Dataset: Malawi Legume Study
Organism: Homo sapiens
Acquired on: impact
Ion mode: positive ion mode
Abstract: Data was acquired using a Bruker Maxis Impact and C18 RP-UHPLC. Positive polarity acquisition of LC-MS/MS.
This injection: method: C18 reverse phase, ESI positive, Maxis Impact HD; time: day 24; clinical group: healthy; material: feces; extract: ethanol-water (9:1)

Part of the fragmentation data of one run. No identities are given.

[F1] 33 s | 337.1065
86.095 11
123.079 8
136.078 7
140.070 9
159.098 9
188.075 8
190.946 11
193.243 11
242.897 7
273.907 10
278.941 8
291.006 12
304.072 7
308.961 8
309.890 13
310.069 7
329.664 13
337.106 100

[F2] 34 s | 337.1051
150.102 4
176.937 3
182.969 5
204.964 4
207.113 4
234.994 6
237.031 4
240.033 7
246.923 4
255.058 3
263.143 4
274.968 4
276.956 3
284.939 7
286.996 6
303.075 4
327.853 4
337.106 100

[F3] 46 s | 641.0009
250.077 33
307.908 35
331.946 25
367.967 34
384.342 35
386.363 30
401.195 35
411.992 30
428.985 27
473.174 30
499.203 31
509.950 26
562.021 45
601.850 26
602.014 45
622.037 47
637.977 31
641.009 100

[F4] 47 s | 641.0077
188.015 40
256.966 40
268.026 38
269.949 43
275.011 53
366.908 40
442.839 50
442.925 50
460.318 57
465.870 49
485.234 43
493.549 62
519.680 50
576.461 43
602.020 100
617.489 62
623.007 44
641.000 85

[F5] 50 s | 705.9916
271.931 7
286.993 7
312.132 7
339.223 7
427.392 7
445.300 13
456.992 12
500.751 8
541.018 8
549.914 7
563.053 8
563.950 9
574.997 9
578.013 10
602.023 22
602.111 10
644.013 100
685.939 9

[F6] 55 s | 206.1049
118.066 16
119.059 4
132.079 8
143.076 11
143.999 3
144.078 10
146.061 29
147.066 4
158.956 4
159.094 5
160.036 2
165.977 2
188.072 100
189.053 4
189.074 9

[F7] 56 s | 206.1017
117.070 5
118.068 9
124.038 4
127.022 5
130.065 4
142.068 6
143.074 5
144.080 16
144.991 5
146.063 25
147.061 13
159.091 11
164.964 4
170.063 12
178.049 5
188.072 100
189.078 7
193.822 4

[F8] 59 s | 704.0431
244.835 8
246.924 8
271.901 12
330.880 12
424.866 8
439.015 15
443.000 9
455.992 9
459.089 11
477.450 10
497.963 12
601.901 9
602.026 28
641.490 8
644.013 100
644.674 14
645.012 15
665.854 9

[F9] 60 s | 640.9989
182.053 11
250.933 13
299.877 13
307.943 13
308.989 17
329.975 11
350.878 17
422.000 13
422.810 13
451.408 11
467.139 13
502.465 13
522.008 12
577.764 12
592.932 17
594.445 16
602.035 55
640.999 100

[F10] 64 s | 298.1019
83.046 8
95.086 15
135.048 7
136.063 100
145.019 9
145.065 7
158.988 7
163.029 10
181.044 6
186.044 5
193.062 5
196.980 6
215.094 7
233.070 7
236.899 7
251.082 15
261.219 6
279.067 6

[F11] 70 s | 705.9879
86.909 4
233.072 5
254.929 4
317.179 4
334.963 4
350.058 5
378.995 4
386.286 4
401.845 4
602.016 9
621.773 4
622.021 9
640.847 4
644.013 100
644.757 4
645.015 20
645.818 5
646.021 6

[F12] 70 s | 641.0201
271.969 81
371.838 60
392.955 100
405.323 62
435.975 64
443.837 88
444.494 60
448.286 69
473.800 81
517.683 60
519.497 71
561.990 74
576.468 67
596.818 81
600.797 64
602.011 98
602.113 86
622.028 100

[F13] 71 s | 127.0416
84.959 100
85.963 5
101.983 6
102.972 19
108.047 11
112.027 9
120.982 7
127.039 93

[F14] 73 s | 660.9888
254.836 23
267.983 35
291.942 27
326.798 30
344.969 23
345.873 42
394.433 45
413.189 27
496.917 23
531.190 28
534.025 26
534.580 23
549.496 30
556.955 24
587.087 23
595.186 24
622.033 100
640.995 51

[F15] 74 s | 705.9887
83.022 8
84.961 6
176.897 6
245.949 6
249.892 7
282.973 7
301.905 6
323.029 8
323.087 10
348.045 8
348.750 7
442.907 6
469.940 7
475.581 7
506.236 7
620.776 10
644.010 100
645.008 6

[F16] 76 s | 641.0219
206.971 32
244.929 26
258.937 27
271.934 28
279.079 25
293.848 23
299.986 30
358.903 31
405.843 30
429.153 27
430.810 24
439.000 30
482.970 28
513.840 25
542.011 27
581.981 25
602.020 100
622.036 24

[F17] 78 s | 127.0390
81.032 4
82.064 2
84.959 63
102.970 14
114.026 4
116.965 4
120.983 8
127.040 100

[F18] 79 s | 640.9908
247.897 15
353.276 21
425.015 16
432.025 15
471.993 18
478.569 20
483.151 19
538.533 16
554.554 16
560.640 18
577.705 22
582.041 22
594.728 24
595.410 20
601.891 15
602.034 52
638.461 16
640.990 100

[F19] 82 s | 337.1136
156.996 46
170.990 48
185.162 34
191.119 64
212.756 100
215.121 64
217.113 60
222.941 50
225.042 46
238.878 44
297.019 40
303.114 66
309.719 46
313.204 40
314.953 56
315.036 46
322.198 52
331.219 82

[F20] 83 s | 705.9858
209.044 5
331.922 5
343.030 6
352.022 5
373.967 5
375.007 5
385.226 10
396.869 6
406.794 8
450.930 7
563.012 6
578.431 8
600.818 5
621.727 5
622.014 6
644.011 100
645.008 16
645.238 5

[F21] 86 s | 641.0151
361.335 31
373.159 19
392.021 20
395.972 20
431.323 23
433.874 19
457.990 51
461.931 19
475.982 27
484.489 26
486.909 27
488.958 27
518.885 30
534.208 22
561.940 22
570.862 20
576.125 20
641.007 100

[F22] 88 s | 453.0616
162.057 5
202.022 7
208.025 6
208.063 5
210.040 10
220.030 6
228.055 5
230.043 5
238.039 15
245.997 7
254.034 5
264.020 11
273.025 7
282.030 100
300.042 17
358.749 6
451.270 7
453.064 40

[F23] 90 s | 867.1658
202.020 5
208.065 5
238.039 4
246.008 7
256.050 5
264.020 21
282.030 42
283.033 5
300.042 9
453.060 100
454.066 25
455.062 4
457.053 3
471.073 39
472.078 7
660.113 35
661.119 14
662.125 3

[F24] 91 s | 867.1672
162.056 4
208.061 4
220.029 4
238.040 4
246.008 9
256.051 4
264.020 20
265.021 4
282.030 45
283.033 4
300.042 7
453.062 100
454.064 22
455.065 5
471.071 43
472.078 13
660.114 34
661.117 17

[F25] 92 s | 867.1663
202.018 5
208.060 2
220.028 3
238.039 3
246.008 9
256.050 6
264.019 18
273.024 2
282.029 41
283.033 3
300.042 8
453.061 100
454.067 21
455.066 7
471.071 40
472.076 8
660.113 30
661.117 12

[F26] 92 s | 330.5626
144.047 5
162.056 100
163.061 10
190.051 27
192.039 4
208.063 42
210.043 6
220.031 10
228.059 7
236.032 7
238.038 14
246.013 8
254.034 7
256.051 11
264.020 17
282.029 59
283.029 8
300.039 10

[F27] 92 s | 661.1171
162.057 15
190.049 6
202.020 12
208.064 18
238.040 11
246.013 6
252.027 6
256.050 15
264.021 27
273.025 9
282.030 64
283.036 9
300.040 9
453.064 100
454.065 19
471.071 35
472.075 9
473.086 5

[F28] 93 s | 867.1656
202.021 3
208.061 5
220.029 4
238.040 3
246.010 6
264.020 15
282.030 44
283.035 4
300.040 4
453.061 100
454.064 22
455.066 5
471.073 39
472.075 10
660.116 49
661.117 16
662.118 5
698.060 3

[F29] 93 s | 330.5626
116.050 5
134.063 5
148.039 6
162.056 100
163.058 14
174.023 6
190.051 31
202.020 5
208.064 33
210.046 9
220.026 7
228.055 6
238.041 7
254.035 10
256.052 13
264.020 10
282.029 63
300.044 16

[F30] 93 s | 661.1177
162.056 11
190.050 5
192.034 4
208.062 17
220.031 7
246.008 5
252.025 5
264.020 30
273.025 8
282.029 45
283.036 6
300.040 7
359.041 5
453.000 5
453.062 100
454.066 21
471.072 36
472.082 8

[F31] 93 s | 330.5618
162.056 100
163.061 7
190.051 23
202.020 5
208.060 38
209.065 12
210.045 7
220.030 8
228.056 7
236.039 4
238.038 9
246.010 5
254.034 6
256.049 11
264.020 8
282.029 48
283.034 5
300.038 11

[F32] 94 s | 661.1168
162.057 8
202.022 5
208.061 20
220.031 6
238.041 6
246.012 6
256.050 5
264.019 22
273.022 8
282.029 55
283.036 7
300.040 5
359.043 6
453.061 100
454.063 23
455.066 9
471.070 44
472.072 7

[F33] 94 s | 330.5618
116.050 5
134.062 4
162.056 100
163.060 12
190.051 29
202.018 5
208.061 48
210.046 5
220.030 9
228.054 5
236.036 5
238.038 9
254.034 8
256.053 11
264.018 10
282.030 72
283.028 5
300.039 9

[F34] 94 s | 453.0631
162.053 16
192.035 7
202.020 12
208.061 16
210.046 15
220.021 9
228.057 6
230.039 7
238.041 26
246.015 16
256.050 9
264.021 27
273.027 16
282.029 100
283.031 22
300.038 8
301.038 7
453.063 73

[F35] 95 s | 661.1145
162.056 15
190.054 8
192.035 7
202.019 7
208.061 24
220.029 8
238.041 10
246.008 8
256.051 8
264.020 20
273.025 15
282.030 66
283.035 9
300.038 10
453.061 100
454.068 25
471.073 41
472.074 12

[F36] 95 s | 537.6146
162.056 99
174.024 12
190.048 46
202.018 9
208.061 100
209.065 12
210.046 7
238.039 9
246.008 7
264.020 15
282.031 36
283.034 6
300.042 8
331.064 26
453.065 70
454.068 16
471.071 42
472.068 12

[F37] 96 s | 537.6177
134.061 5
162.055 100
163.061 11
190.050 22
208.036 9
208.061 99
209.067 7
210.060 6
254.034 7
256.037 7
264.015 11
282.030 32
300.038 9
331.064 31
453.061 70
454.062 14
471.067 26
472.069 5

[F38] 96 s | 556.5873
89.038 10
162.057 58
190.054 19
202.019 10
208.062 100
209.065 22
232.012 12
264.025 24
272.995 9
282.027 19
352.072 10
381.026 9
441.891 9
453.067 13
454.078 11
455.067 12
463.011 18
474.079 10

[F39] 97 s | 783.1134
264.015 11
282.028 17
373.100 10
465.043 19
472.033 100
472.542 36
473.041 30
473.533 14
475.040 16
491.017 10
509.017 28
509.061 11
568.536 18
568.578 29
575.566 34
576.061 17
576.110 12
669.331 12

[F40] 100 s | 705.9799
144.078 8
229.950 9
279.816 8
282.022 8
298.183 8
401.471 8
408.892 12
469.896 8
476.014 8
480.967 15
602.022 20
603.023 11
634.344 8
640.999 9
643.816 12
644.018 100
645.015 21
705.982 15

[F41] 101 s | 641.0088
185.948 39
209.933 29
264.020 30
274.027 31
290.927 43
373.943 37
373.976 39
402.017 30
409.987 29
429.027 38
453.423 33
454.008 45
498.490 39
511.570 31
518.812 43
593.036 30
602.022 100
623.058 43

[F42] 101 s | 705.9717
327.066 6
336.998 6
362.720 6
381.981 6
419.118 8
455.713 9
498.522 6
525.533 9
539.032 7
578.464 8
586.915 7
622.639 8
632.995 7
643.950 6
644.008 100
644.985 6
645.019 7
705.968 22

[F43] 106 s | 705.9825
308.004 6
327.055 7
358.935 8
378.963 6
481.069 6
491.107 6
515.512 6
572.047 7
576.209 6
582.864 6
602.858 7
628.894 9
643.921 15
644.008 100
645.011 18
645.859 6
685.970 7
705.976 9

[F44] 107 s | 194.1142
89.058 31
100.991 26
124.041 20
126.890 28
135.002 38
135.045 100
136.046 20
147.067 27
153.072 34
160.989 20
170.977 36
172.093 53
172.956 20
176.983 34
183.003 39
184.109 26
189.061 41

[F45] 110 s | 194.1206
107.976 7
135.045 36
135.090 5
139.977 6
153.040 10
161.050 5
164.945 5
170.974 5
190.959 7
194.120 100

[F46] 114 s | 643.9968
268.188 18
276.876 24
279.070 29
352.406 17
398.973 17
400.464 22
456.938 19
471.024 24
500.065 18
501.050 27
531.029 23
532.250 18
554.135 18
561.727 32
564.851 19
602.027 33
603.022 54
641.001 100

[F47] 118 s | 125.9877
84.960 100
102.969 10
109.028 8
115.964 6

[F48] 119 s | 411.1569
129.155 8
160.049 8
165.067 8
172.120 10
181.056 8
187.028 13
221.062 11
245.044 8
268.072 12
275.094 8
295.056 26
318.207 11
338.395 9
353.914 8
354.897 9
389.891 9
394.132 26
411.156 100

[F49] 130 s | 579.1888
105.965 7
156.013 8
165.127 6
230.113 7
262.175 5
290.022 6
293.014 100
294.018 30
295.003 13
295.121 5
308.161 6
310.971 5
312.037 9
422.057 6
477.880 6
506.026 7
516.264 5
523.523 5

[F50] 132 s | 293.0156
106.046 3
134.061 5
138.070 3
156.014 3
189.028 4
223.018 3
233.073 3
236.117 3
240.046 4
247.954 3
250.980 3
253.982 3
257.109 3
259.142 3
266.042 4
274.970 4
281.993 3
293.017 100

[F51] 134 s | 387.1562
97.064 5
157.067 8
177.053 4
213.055 4
221.144 4
287.118 5
305.018 5
344.151 8
344.977 5
345.116 8
362.010 9
362.945 5
363.013 8
370.073 4
370.258 6
377.169 5
378.026 6
387.156 100

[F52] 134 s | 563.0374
142.019 5
147.066 5
216.081 6
271.035 6
273.025 6
293.015 100
293.139 8
295.013 16
311.025 11
327.992 5
345.008 7
363.015 7
393.982 7
433.098 5
485.026 5
540.481 6
551.185 5
560.290 5

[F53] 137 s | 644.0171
165.071 4
252.962 4
302.895 4
324.829 4
386.079 4
455.983 4
489.432 4
522.464 4
532.426 4
539.995 5
565.569 4
588.551 4
602.028 18
622.049 8
641.006 25
641.121 4
641.522 5
644.013 100

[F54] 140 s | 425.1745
153.998 9
187.042 100
192.047 8
221.062 11
233.075 9
242.043 10
251.040 9
277.054 18
279.137 9
309.075 11
313.215 12
331.000 11
331.220 12
362.090 9
377.095 8
397.033 8
408.137 9
425.169 99

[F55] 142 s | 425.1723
87.100 9
95.084 7
136.073 8
169.095 12
175.042 11
187.041 33
211.153 11
242.044 21
277.055 8
277.103 9
284.091 7
309.074 14
311.076 7
357.171 8
394.007 8
408.158 10
415.049 8
425.175 100

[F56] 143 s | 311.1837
117.070 8
125.081 16
136.833 11
188.049 8
208.948 7
226.093 11
232.944 7
252.202 8
263.996 8
285.104 12
287.149 12
291.059 11
303.053 8
303.085 8
303.111 27
304.108 9
309.112 8
311.186 100

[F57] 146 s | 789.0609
140.071 6
151.010 15
168.044 10
237.933 7
333.186 7
389.094 7
402.068 10
437.085 6
450.517 6
457.525 6
471.966 8
629.901 7
630.976 8
644.019 100
645.016 20
657.070 7
678.125 7
738.131 7

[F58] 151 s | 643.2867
115.087 33
205.087 42
215.090 37
233.092 27
249.122 73
250.133 33
251.132 31
375.144 53
395.453 32
426.026 31
496.976 46
561.475 30
602.021 31
617.972 30
622.028 46
626.265 33
641.008 100
641.502 59

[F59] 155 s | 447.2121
89.107 18
123.042 5
149.060 4
239.073 5
253.083 5
268.077 6
269.084 7
271.097 10
297.074 13
313.110 7
314.075 7
331.116 5
357.097 19
358.104 6
428.175 5
430.179 8
445.198 66
447.213 100

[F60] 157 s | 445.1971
181.050 12
206.120 5
218.000 5
224.086 6
253.088 6
271.098 7
297.079 22
313.110 7
314.085 11
331.124 10
357.043 6
357.096 29
381.141 6
388.218 5
428.174 17
430.188 6
443.221 7
445.198 100

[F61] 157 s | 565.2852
106.046 9
158.061 10
187.133 11
222.085 9
225.079 14
227.048 9
229.116 9
343.151 9
364.056 9
367.142 9
390.055 9
420.146 8
423.927 10
424.047 9
444.096 9
472.298 10
500.414 10
565.284 100

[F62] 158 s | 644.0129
201.053 4
251.132 4
294.229 5
337.096 4
427.505 5
461.031 4
488.064 4
497.133 6
498.605 4
505.586 3
507.952 5
542.004 4
559.891 4
577.995 4
602.036 11
641.009 18
642.008 7
644.016 100

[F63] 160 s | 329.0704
98.986 11
151.010 13
164.994 9
170.028 9
208.984 11
211.034 12
229.038 54
239.042 9
247.056 9
265.106 13
281.071 10
288.061 10
307.014 12
311.063 9
319.138 9
327.033 9
327.173 11
329.069 100

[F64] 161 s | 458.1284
169.018 16
186.025 16
193.025 12
204.038 12
205.040 15
211.028 13
222.042 23
229.044 35
240.055 32
247.055 14
258.065 14
323.114 20
329.073 100
330.072 24
338.213 14
340.086 23
358.098 78
359.087 13

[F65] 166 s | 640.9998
163.048 27
277.947 20
320.132 21
323.063 20
351.923 20
406.117 19
443.979 24
465.135 27
500.987 24
514.996 20
521.156 21
526.573 24
535.007 28
563.209 20
574.461 24
602.023 35
630.874 24
641.000 100

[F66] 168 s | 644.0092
115.078 7
175.073 7
194.065 8
225.972 7
246.035 8
351.117 7
373.104 6
453.313 7
459.376 7
469.289 6
510.476 6
548.623 7
563.798 7
575.794 8
582.251 8
602.021 13
641.001 17
644.015 100

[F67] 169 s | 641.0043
155.084 33
239.108 30
257.965 32
267.018 34
284.107 32
323.169 30
363.063 30
410.462 32
426.187 32
519.003 34
523.543 29
532.214 31
562.665 31
601.837 36
602.037 74
622.038 36
639.026 35
641.012 100

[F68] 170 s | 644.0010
165.059 5
206.120 7
306.935 5
309.114 6
323.097 5
335.189 5
392.994 5
487.480 5
539.197 6
557.054 5
562.017 5
597.976 5
602.047 9
622.030 7
640.610 6
641.016 13
642.269 7
644.010 100

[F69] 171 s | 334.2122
84.083 12
109.065 15
111.085 18
113.985 13
149.060 40
169.112 12
174.023 15
175.145 12
209.131 17
222.921 15
253.092 15
256.022 30
258.063 18
266.051 15
268.949 13
312.920 12
313.210 16
334.215 100

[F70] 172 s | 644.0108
165.030 3
182.085 5
206.120 6
381.141 4
385.172 6
385.768 3
392.055 3
427.129 4
483.089 3
493.126 4
586.252 3
602.017 9
623.269 6
641.003 16
641.245 5
641.494 6
642.354 3
644.012 100

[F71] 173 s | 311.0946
126.092 21
145.065 16
166.090 12
207.041 10
218.078 10
219.084 16
221.097 12
247.075 100
248.082 23
265.085 35
275.070 21
291.171 31
292.177 15
293.076 24
295.094 11
309.172 18
309.184 16
311.094 47

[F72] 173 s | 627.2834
161.055 5
167.069 6
206.115 18
222.100 11
259.124 7
289.943 9
290.947 9
292.932 6
361.298 5
365.116 8
425.253 7
443.722 7
478.025 5
541.994 6
623.031 7
624.038 100
625.029 20
625.312 5

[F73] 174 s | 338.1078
123.046 10
144.076 12
148.076 11
172.083 10
212.129 11
229.133 12
234.095 10
238.044 12
245.128 10
258.082 12
267.103 13
272.996 11
277.099 11
278.228 12
287.089 12
312.757 15
327.062 12
338.106 100

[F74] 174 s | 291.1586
121.065 14
136.081 9
136.120 6
146.101 6
153.029 9
156.080 9
163.004 9
193.161 7
207.141 7
209.150 7
216.027 6
219.081 7
237.045 6
237.092 8
247.077 22
255.160 12
276.082 12
291.157 100
